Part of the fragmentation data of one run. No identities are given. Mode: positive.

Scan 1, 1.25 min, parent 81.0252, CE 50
ProductMz, Height
42.034, 14.4
48.991, 4.5
63.006, 44.9
64.014, 9.9
64.986, 4.5
65.993, 100.0

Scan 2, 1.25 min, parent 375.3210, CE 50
ProductMz, Height
55.702, 77.9
184.269, 100.0

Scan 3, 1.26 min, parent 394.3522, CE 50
ProductMz, Height
65.113, 88.1
93.546, 87.3
106.282, 84.7
174.230, 100.0
351.118, 93.0

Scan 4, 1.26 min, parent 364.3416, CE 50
ProductMz, Height
64.056, 87.2
84.059, 76.1
94.928, 79.7
96.858, 100.0
169.062, 86.9
172.122, 91.5
352.060, 98.9

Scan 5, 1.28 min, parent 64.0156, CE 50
ProductMz, Height
42.191, 99.9
44.814, 93.4
50.248, 100.0

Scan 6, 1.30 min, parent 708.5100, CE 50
ProductMz, Height
223.816, 5.5
251.047, 12.2
327.077, 68.2
383.140, 50.9
439.203, 56.0
495.266, 100.0
495.352, 10.4
551.327, 67.4
607.393, 38.4

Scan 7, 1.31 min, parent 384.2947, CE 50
ProductMz, Height
59.049, 100.0
97.967, 62.5
141.024, 57.5
169.181, 57.6

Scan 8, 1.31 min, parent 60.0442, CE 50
ProductMz, Height
42.034, 1.4
43.018, 31.1
60.044, 100.0

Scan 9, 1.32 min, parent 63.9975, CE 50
ProductMz, Height
58.413, 100.0
62.425, 89.9

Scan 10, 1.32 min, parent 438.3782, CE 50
ProductMz, Height
50.972, 42.0
63.242, 38.3
89.060, 100.0
259.147, 40.1

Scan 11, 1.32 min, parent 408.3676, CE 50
ProductMz, Height
89.060, 100.0
104.080, 72.3
110.948, 61.1
165.876, 80.2
319.265, 78.5

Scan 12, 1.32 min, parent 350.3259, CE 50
ProductMz, Height
60.065, 80.5
60.589, 100.0
62.316, 75.4
62.905, 76.0
87.434, 77.0
101.230, 81.7
117.835, 83.7
168.226, 76.9

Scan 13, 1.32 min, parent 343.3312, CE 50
ProductMz, Height
51.346, 75.0
68.843, 86.4
70.293, 73.0
94.879, 82.8
151.640, 100.0
174.177, 79.5
174.709, 65.4

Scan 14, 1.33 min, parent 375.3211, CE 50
ProductMz, Height
52.925, 94.0
81.953, 100.0
101.966, 82.5
120.110, 91.8
198.827, 76.6

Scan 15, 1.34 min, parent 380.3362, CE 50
ProductMz, Height
58.540, 100.0
65.355, 95.6
101.587, 92.6
156.185, 92.2
159.228, 92.7
164.901, 97.5
184.685, 95.7
269.437, 92.0

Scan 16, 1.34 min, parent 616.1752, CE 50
ProductMz, Height
225.934, 32.4
286.748, 28.3
313.896, 28.8
497.140, 57.4
498.151, 45.5
557.167, 81.6
596.523, 39.1
616.176, 100.0

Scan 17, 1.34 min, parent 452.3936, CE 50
ProductMz, Height
52.148, 58.1
73.845, 73.2
74.500, 63.1
80.330, 60.1
89.060, 100.0

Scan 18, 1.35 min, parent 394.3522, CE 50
ProductMz, Height
113.854, 73.8
145.995, 75.6
176.162, 64.1
394.349, 100.0

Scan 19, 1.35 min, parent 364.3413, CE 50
ProductMz, Height
154.916, 100.0
164.679, 95.8
251.006, 87.3

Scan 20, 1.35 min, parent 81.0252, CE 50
ProductMz, Height
42.034, 15.8
48.991, 5.3
63.006, 48.6
64.014, 12.4
64.986, 4.4
65.993, 100.0

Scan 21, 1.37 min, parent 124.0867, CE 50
ProductMz, Height
86.107, 100.0

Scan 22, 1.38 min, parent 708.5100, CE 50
ProductMz, Height
233.105, 8.1
251.048, 21.2
327.078, 85.4
383.140, 73.2
439.203, 66.6
495.265, 100.0
551.327, 73.9
607.392, 38.3

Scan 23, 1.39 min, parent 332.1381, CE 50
ProductMz, Height
58.065, 36.5
91.054, 100.0
240.268, 24.6

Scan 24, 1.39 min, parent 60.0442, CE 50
ProductMz, Height
42.034, 1.7
43.018, 37.4
60.044, 100.0

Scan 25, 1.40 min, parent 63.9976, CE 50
ProductMz, Height
42.336, 82.9
53.564, 82.7
55.271, 100.0

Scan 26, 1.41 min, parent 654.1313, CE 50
ProductMz, Height
374.896, 19.0
410.843, 15.1
419.846, 16.6
500.128, 16.3
501.139, 43.2
560.148, 39.7
619.165, 48.0
654.131, 100.0

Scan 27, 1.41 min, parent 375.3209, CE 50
ProductMz, Height
53.690, 75.3
97.813, 78.6
157.559, 100.0
311.032, 82.9

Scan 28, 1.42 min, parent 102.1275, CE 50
ProductMz, Height
88.104, 9.3
102.128, 100.0

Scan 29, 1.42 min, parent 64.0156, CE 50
ProductMz, Height
45.974, 96.0
51.975, 97.3
52.274, 100.0

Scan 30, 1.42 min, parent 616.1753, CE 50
ProductMz, Height
468.102, 3.7
482.118, 5.4
483.126, 10.5
497.141, 34.4
498.149, 59.8
557.162, 69.8
616.175, 100.0

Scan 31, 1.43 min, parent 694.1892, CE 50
ProductMz, Height
468.104, 4.2
482.118, 5.8
483.126, 13.4
497.142, 37.6
498.150, 62.4
557.163, 79.7
616.176, 100.0

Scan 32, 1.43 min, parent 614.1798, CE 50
ProductMz, Height
466.108, 5.4
480.123, 8.6
481.130, 15.4
494.139, 3.8
495.146, 50.8
496.154, 83.3
555.167, 79.5
614.180, 100.0

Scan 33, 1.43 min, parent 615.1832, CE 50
ProductMz, Height
467.108, 5.4
481.127, 9.4
482.133, 16.7
495.141, 8.4
496.149, 52.0
497.155, 80.5
498.150, 18.3
556.170, 72.8
557.163, 15.3
615.182, 100.0

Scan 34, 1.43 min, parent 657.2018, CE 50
ProductMz, Height
141.024, 56.8
250.028, 51.4
273.245, 49.8
557.174, 100.0
616.173, 83.5

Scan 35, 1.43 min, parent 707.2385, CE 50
ProductMz, Height
78.101, 69.5
230.845, 58.2
498.145, 100.0
516.847, 50.7
522.390, 52.9
542.344, 60.3
558.170, 59.8
616.175, 65.1
617.172, 63.6

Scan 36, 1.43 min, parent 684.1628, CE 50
ProductMz, Height
148.833, 6.1
498.148, 28.7
521.138, 100.0
550.184, 13.3
562.171, 9.1
579.143, 14.3
594.167, 68.7
612.175, 14.5
638.151, 12.3
656.168, 8.3

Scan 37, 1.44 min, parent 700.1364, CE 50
ProductMz, Height
98.910, 80.2
131.103, 64.9
171.531, 62.3
610.147, 100.0

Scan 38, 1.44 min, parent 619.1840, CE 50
ProductMz, Height
485.128, 7.7
486.134, 6.9
498.145, 13.8
499.150, 26.9
500.152, 41.5
501.153, 48.7
558.163, 7.0
559.167, 8.9
560.170, 59.2
619.180, 100.0

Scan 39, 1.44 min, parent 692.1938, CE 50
ProductMz, Height
81.974, 8.5
458.444, 9.7
480.122, 9.8
481.132, 12.6
495.147, 35.3
496.154, 63.5
506.102, 8.4
555.168, 83.8
599.609, 9.2
614.179, 100.0

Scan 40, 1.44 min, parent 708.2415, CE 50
ProductMz, Height
327.078, 100.0
333.790, 39.5
383.141, 51.1
495.262, 87.5
551.324, 90.2

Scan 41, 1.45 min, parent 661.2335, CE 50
ProductMz, Height
483.128, 24.7
484.135, 31.0
485.138, 68.2
497.141, 50.2
498.150, 100.0
544.153, 43.2
557.161, 72.6
558.165, 18.8
616.179, 66.4
617.184, 38.5

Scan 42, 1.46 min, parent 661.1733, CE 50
ProductMz, Height
483.127, 64.5
484.137, 32.2
485.146, 64.6
497.144, 62.3
498.149, 100.0
543.148, 30.0
544.159, 54.9
557.164, 97.6
616.178, 88.1
617.180, 35.5

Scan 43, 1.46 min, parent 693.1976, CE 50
ProductMz, Height
189.245, 17.7
303.229, 16.9
496.151, 41.5
497.156, 64.5
498.148, 37.5
556.173, 63.0
557.165, 40.7
615.183, 100.0
616.175, 51.5
644.612, 18.4

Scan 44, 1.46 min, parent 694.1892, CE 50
ProductMz, Height
497.143, 40.2
498.148, 100.0
499.152, 65.1
500.151, 50.3
557.162, 43.5
558.167, 86.2
560.175, 41.7
616.179, 68.2
617.181, 99.7
619.183, 96.6

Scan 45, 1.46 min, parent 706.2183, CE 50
ProductMz, Height
184.988, 33.8
429.436, 29.6
435.003, 31.2
498.151, 67.2
557.165, 81.9
616.176, 100.0
617.795, 28.1

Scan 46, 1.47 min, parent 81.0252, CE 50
ProductMz, Height
42.034, 10.8
63.006, 40.4
64.014, 11.3
65.993, 100.0

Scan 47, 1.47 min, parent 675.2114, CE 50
ProductMz, Height
80.057, 52.2
138.405, 47.7
201.671, 49.1
321.444, 53.8
617.182, 100.0

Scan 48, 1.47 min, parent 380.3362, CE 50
ProductMz, Height
53.941, 95.2
126.002, 91.4
164.657, 85.8
165.038, 100.0

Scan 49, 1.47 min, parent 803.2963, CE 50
ProductMz, Height
103.091, 10.0
392.047, 10.9
497.143, 41.9
498.149, 63.1
557.165, 64.4
591.253, 10.4
616.175, 100.0
660.672, 10.6
714.128, 8.9

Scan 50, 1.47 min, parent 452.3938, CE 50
ProductMz, Height
62.767, 71.6
89.060, 100.0
163.890, 76.6
330.385, 63.0

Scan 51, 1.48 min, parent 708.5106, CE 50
ProductMz, Height
201.235, 47.4
289.898, 47.3
326.135, 63.2
327.078, 88.5
439.206, 80.3
495.267, 100.0
551.324, 79.0

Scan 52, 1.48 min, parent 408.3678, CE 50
ProductMz, Height
122.587, 91.6
195.007, 95.8
257.904, 87.3
286.441, 94.8
304.580, 100.0

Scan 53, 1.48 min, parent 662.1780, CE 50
ProductMz, Height
484.125, 38.2
486.144, 48.1
498.146, 83.1
499.156, 100.0
544.153, 39.8
545.159, 63.9
558.167, 89.9
616.180, 31.4
617.181, 82.1
618.180, 30.6

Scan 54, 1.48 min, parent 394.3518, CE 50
ProductMz, Height
124.131, 91.7
195.124, 81.0
295.976, 78.2
394.347, 100.0

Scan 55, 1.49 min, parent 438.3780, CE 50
ProductMz, Height
51.132, 80.7
69.629, 91.3
92.758, 87.9
231.429, 100.0
238.266, 94.8
240.912, 90.2
407.476, 97.2

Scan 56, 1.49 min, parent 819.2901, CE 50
ProductMz, Height
482.117, 4.8
483.124, 11.3
497.141, 36.4
498.150, 57.9
498.238, 4.4
557.162, 74.0
616.176, 100.0

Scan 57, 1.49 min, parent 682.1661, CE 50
ProductMz, Height
102.982, 55.3
132.169, 57.0
392.930, 58.2
519.147, 100.0
584.308, 61.5
588.872, 66.2

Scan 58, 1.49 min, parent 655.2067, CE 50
ProductMz, Height
218.760, 80.3
264.681, 76.4
337.593, 100.0

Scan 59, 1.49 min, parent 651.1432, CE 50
ProductMz, Height
482.119, 39.3
483.129, 52.5
497.144, 49.8
498.152, 33.8
541.137, 36.2
542.142, 29.8
557.166, 47.7
615.161, 100.0
616.175, 33.8
651.142, 42.0

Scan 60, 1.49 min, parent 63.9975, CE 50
ProductMz, Height
43.255, 89.5
47.227, 100.0

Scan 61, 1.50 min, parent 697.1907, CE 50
ProductMz, Height
484.127, 18.1
498.148, 65.2
499.152, 82.9
500.156, 35.4
501.158, 18.6
557.164, 28.2
558.167, 100.0
560.173, 62.2
617.180, 91.7
619.182, 64.2

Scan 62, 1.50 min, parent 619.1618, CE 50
ProductMz, Height
484.127, 10.5
485.129, 14.8
486.132, 12.9
498.145, 24.9
499.150, 51.4
500.152, 76.9
501.156, 82.9
558.166, 15.5
559.169, 17.1
560.170, 100.0

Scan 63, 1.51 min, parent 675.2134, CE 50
ProductMz, Height
142.693, 88.0
198.412, 97.2
393.098, 91.0
616.161, 100.0

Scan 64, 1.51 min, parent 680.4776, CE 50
ProductMz, Height
76.517, 88.2
90.238, 100.0
94.637, 84.9
156.066, 86.6
190.255, 86.4
221.463, 94.7
298.771, 84.2

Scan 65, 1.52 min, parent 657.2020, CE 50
ProductMz, Height
97.083, 19.3
194.961, 17.8
222.165, 21.9
271.911, 22.1
497.142, 33.3
498.149, 70.1
557.161, 48.8
616.179, 100.0

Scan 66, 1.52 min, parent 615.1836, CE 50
ProductMz, Height
467.109, 4.6
481.125, 8.7
482.131, 12.4
495.143, 7.7
496.150, 45.1
497.155, 64.3
498.150, 17.6
556.170, 60.8
557.162, 16.8
615.183, 100.0

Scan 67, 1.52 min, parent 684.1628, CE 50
ProductMz, Height
497.141, 9.7
498.147, 21.5
521.140, 100.0
550.179, 8.3
562.168, 12.2
579.144, 15.6
594.170, 73.9
612.180, 18.8
638.163, 15.8
656.170, 20.8

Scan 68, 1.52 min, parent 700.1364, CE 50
ProductMz, Height
328.049, 37.5
334.012, 32.7
475.512, 32.8
497.151, 37.3
537.120, 37.1
553.344, 45.1
557.169, 65.8
610.142, 100.0
616.174, 42.4
653.723, 34.5

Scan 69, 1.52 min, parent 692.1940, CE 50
ProductMz, Height
466.111, 4.5
480.122, 5.5
481.130, 13.7
495.147, 46.6
496.155, 67.0
555.167, 82.1
614.180, 100.0

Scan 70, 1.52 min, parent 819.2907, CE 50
ProductMz, Height
498.149, 61.5
499.150, 87.4
500.147, 50.8
557.161, 60.9
558.163, 63.4
559.171, 100.0
616.183, 41.8
617.180, 46.1
618.182, 73.3
707.321, 37.9

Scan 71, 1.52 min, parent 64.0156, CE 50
ProductMz, Height
52.336, 79.0
60.704, 100.0

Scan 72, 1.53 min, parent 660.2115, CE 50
ProductMz, Height
287.023, 13.2
484.151, 17.1
496.138, 14.4
497.148, 42.9
498.150, 64.3
557.163, 76.3
559.144, 15.2
573.156, 23.7
616.176, 100.0
632.179, 27.6

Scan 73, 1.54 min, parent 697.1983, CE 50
ProductMz, Height
484.131, 14.3
498.147, 63.3
499.151, 78.6
500.157, 33.3
501.159, 23.3
558.165, 83.8
559.169, 17.7
560.173, 36.2
617.179, 100.0
619.184, 91.8

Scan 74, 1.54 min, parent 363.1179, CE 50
ProductMz, Height
61.036, 36.5
89.060, 59.3
134.060, 64.2
139.040, 65.1
245.093, 100.0

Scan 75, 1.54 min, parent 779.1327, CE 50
ProductMz, Height
82.115, 98.7
88.261, 88.8
241.580, 100.0
268.690, 94.2
347.912, 98.2
498.039, 94.7

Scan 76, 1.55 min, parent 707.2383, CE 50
ProductMz, Height
77.058, 63.6
197.219, 66.1
498.147, 100.0
558.171, 79.8
616.180, 93.0
617.173, 76.7

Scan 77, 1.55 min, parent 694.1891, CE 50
ProductMz, Height
497.141, 23.5
498.148, 49.6
499.149, 46.0
500.156, 43.2
557.163, 44.8
558.165, 16.7
559.168, 59.2
616.176, 53.1
617.178, 14.6
618.181, 100.0

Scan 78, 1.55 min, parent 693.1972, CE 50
ProductMz, Height
482.129, 13.1
495.146, 9.8
496.151, 45.4
497.152, 71.7
498.150, 40.9
555.167, 9.9
556.171, 70.4
557.163, 43.6
615.183, 100.0
616.176, 64.1

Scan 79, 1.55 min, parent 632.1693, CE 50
ProductMz, Height
470.117, 19.0
471.126, 28.9
472.133, 14.8
485.145, 21.2
514.148, 22.3
530.141, 16.5
572.159, 12.5
573.157, 46.8
604.169, 12.8
632.169, 100.0

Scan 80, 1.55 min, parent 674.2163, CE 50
ProductMz, Height
149.842, 19.4
383.331, 18.3
415.760, 21.1
477.270, 23.6
497.147, 29.8
498.147, 44.1
557.165, 74.9
616.176, 100.0

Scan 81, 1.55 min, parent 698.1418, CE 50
ProductMz, Height
266.931, 12.3
498.148, 21.6
499.149, 51.8
500.160, 52.0
503.135, 13.1
518.153, 20.9
559.167, 59.5
561.174, 28.3
618.183, 100.0
620.189, 30.8

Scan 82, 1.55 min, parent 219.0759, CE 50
ProductMz, Height
53.043, 47.6
57.070, 100.0
57.073, 42.8
146.060, 56.2

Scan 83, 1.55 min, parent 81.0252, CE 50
ProductMz, Height
42.034, 15.9
63.006, 48.2
64.014, 11.6
64.986, 4.1
65.993, 100.0

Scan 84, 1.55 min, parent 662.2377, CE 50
ProductMz, Height
484.131, 35.9
485.141, 35.6
486.149, 80.4
498.149, 61.7
499.154, 84.8
543.152, 35.4
545.158, 40.5
558.169, 100.0
617.184, 40.2
618.175, 40.4

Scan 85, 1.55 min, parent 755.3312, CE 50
ProductMz, Height
92.228, 77.7
93.318, 97.9
170.095, 84.9
205.043, 100.0

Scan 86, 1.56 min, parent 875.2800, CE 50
ProductMz, Height
468.100, 4.7
482.120, 5.2
483.128, 18.4
497.142, 37.9
498.149, 69.6
557.162, 86.5
563.304, 5.1
616.176, 100.0

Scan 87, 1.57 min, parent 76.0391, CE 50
ProductMz, Height
43.841, 37.1
50.487, 34.3
70.387, 39.0
76.039, 100.0

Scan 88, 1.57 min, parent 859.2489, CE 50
ProductMz, Height
481.117, 4.0
482.122, 6.7
483.125, 13.0
497.142, 36.1
498.150, 49.5
557.062, 6.2
557.163, 67.5
615.179, 4.4
616.176, 100.0

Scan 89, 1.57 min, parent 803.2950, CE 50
ProductMz, Height
99.021, 20.8
178.125, 19.8
197.898, 20.7
497.141, 32.7
498.150, 70.0
557.167, 81.3
616.178, 100.0
773.585, 23.3

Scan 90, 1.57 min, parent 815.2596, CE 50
ProductMz, Height
106.866, 29.7
150.807, 32.6
498.147, 48.3
557.165, 60.4
616.176, 100.0

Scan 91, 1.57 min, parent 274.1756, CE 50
ProductMz, Height
68.909, 93.4
80.934, 93.9
98.538, 92.8
155.305, 99.8
159.585, 100.0

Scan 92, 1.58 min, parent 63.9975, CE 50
ProductMz, Height
41.967, 81.8
42.034, 100.0

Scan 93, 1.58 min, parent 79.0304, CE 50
ProductMz, Height
42.034, 16.9
61.011, 48.7
62.018, 12.8
62.990, 4.1
63.998, 100.0

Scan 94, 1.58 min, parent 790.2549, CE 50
ProductMz, Height
103.003, 49.4
133.114, 47.9
319.300, 49.8
369.842, 45.0
371.366, 50.3
488.274, 41.8
498.152, 62.6
557.165, 87.1
616.177, 100.0
696.546, 45.1

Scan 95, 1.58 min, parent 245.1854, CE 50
ProductMz, Height
72.081, 47.2
112.047, 37.9
147.114, 37.1
227.085, 100.0

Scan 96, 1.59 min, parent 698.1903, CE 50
ProductMz, Height
110.858, 48.8
360.917, 52.1
541.319, 54.0
559.168, 91.1
618.185, 100.0

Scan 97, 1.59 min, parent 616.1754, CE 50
ProductMz, Height
468.102, 5.3
482.118, 6.8
483.126, 14.3
497.142, 45.0
498.149, 75.2
557.162, 91.6
616.175, 100.0

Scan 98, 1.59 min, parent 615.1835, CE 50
ProductMz, Height
481.127, 11.0
482.132, 12.9
483.132, 6.3
495.145, 9.2
496.150, 53.4
497.155, 80.4
498.149, 17.6
556.170, 73.7
557.162, 18.6
615.183, 100.0

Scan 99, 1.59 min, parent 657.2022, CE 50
ProductMz, Height
497.147, 41.4
498.149, 44.3
557.160, 60.3
616.176, 100.0

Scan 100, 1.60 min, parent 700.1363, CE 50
ProductMz, Height
498.150, 60.7
535.141, 38.4
610.141, 100.0
636.844, 39.6
670.144, 47.7

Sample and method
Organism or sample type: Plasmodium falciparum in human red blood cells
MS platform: Thermo Orbitrap Exploris 240
Time: 12 h
Material: red blood cells
Health: infected
Strain: PfD7-GFP
Treatment: vehicle (DMSO)
Run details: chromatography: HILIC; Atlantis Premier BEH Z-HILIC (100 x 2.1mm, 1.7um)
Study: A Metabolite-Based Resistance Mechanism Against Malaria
